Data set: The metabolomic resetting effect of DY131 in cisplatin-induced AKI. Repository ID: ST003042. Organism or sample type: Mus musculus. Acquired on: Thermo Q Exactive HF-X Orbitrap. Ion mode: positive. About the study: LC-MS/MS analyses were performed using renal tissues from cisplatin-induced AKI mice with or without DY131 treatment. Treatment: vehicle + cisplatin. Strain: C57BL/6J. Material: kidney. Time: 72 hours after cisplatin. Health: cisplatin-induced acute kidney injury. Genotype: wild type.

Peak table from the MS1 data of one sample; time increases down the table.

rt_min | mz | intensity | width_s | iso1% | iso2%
3.17 | 875.1 | 1.6e5 | 5 | 49 | -
3.17 | 552.1 | 1.2e5 | 5 | - | -
3.17 | 555.1 | 9.0e4 | 8 | - | -
3.17 | 550.1 | 7.0e4 | 4 | - | -
3.18 | 340.0 | 3.0e5 | 7 | - | -
3.20 | 179.0 | 3.6e5 | 8 | - | -
3.20 | 188.1 | 3.1e5 | 6 | - | -
3.21 | 192.1 | 1.3e5 | 6 | - | -
3.21 | 144.1 | 7.8e4 | 8 | - | -
3.21 | 212.0 | 6.1e4 | 5 | - | -
3.23 | 186.1 | 3.5e5 | 4 | - | -
3.23 | 219.1 | 2.9e5 | 18 | - | -
3.23 | 157.0 | 1.9e5 | 8 | - | -
3.23 | 239.1 | 1.6e5 | 5 | - | -
3.23 | 148.0 | 1.2e5 | 11 | - | -
3.23 | 210.0 | 8.7e4 | 6 | - | -
3.23 | 118.1 | 5.6e4 | 5 | - | -
3.24 | 572.3 | 1.3e5 | 5 | - | -
3.24 | 766.5 | 6.8e4 | 10 | - | -
3.24 | 353.1 | 6.2e4 | 7 | - | -
3.26 | 866.6 | 1.3e5 | 5 | - | -
3.26 | 127.1 | 1.2e5 | 17 | - | -
3.26 | 808.6 | 1.1e5 | 15 | - | -
3.26 | 257.1 | 9.0e4 | 5 | - | -
3.26 | 236.1 | 8.9e4 | 8 | - | -
3.26 | 210.2 | 6.0e4 | 5 | - | -
3.26 | 238.1 | 5.4e4 | 6 | - | -
3.26 | 781.5 | 4.8e4 | 6 | - | -
3.26 | 250.1 | 4.0e4 | 5 | - | -
3.28 | 83.1 | 2.7e5 | 18 | - | -
3.28 | 279.2 | 1.5e5 | 6 | - | -
3.28 | 170.1 | 8.8e4 | 7 | - | -
3.28 | 120.1 | 8.5e4 | 9 | - | -
3.28 | 180.0 | 7.0e4 | 7 | - | -
3.28 | 152.1 | 6.0e4 | 15 | - | -
3.29 | 729.6 | 3.9e5 | 6 | - | -
3.29 | 530.3 | 3.0e5 | 4 | - | -
3.29 | 199.1 | 2.6e5 | 5 | - | -
3.29 | 97.0 | 2.2e5 | 15 | - | -
3.29 | 247.1 | 1.9e5 | 23 | - | -
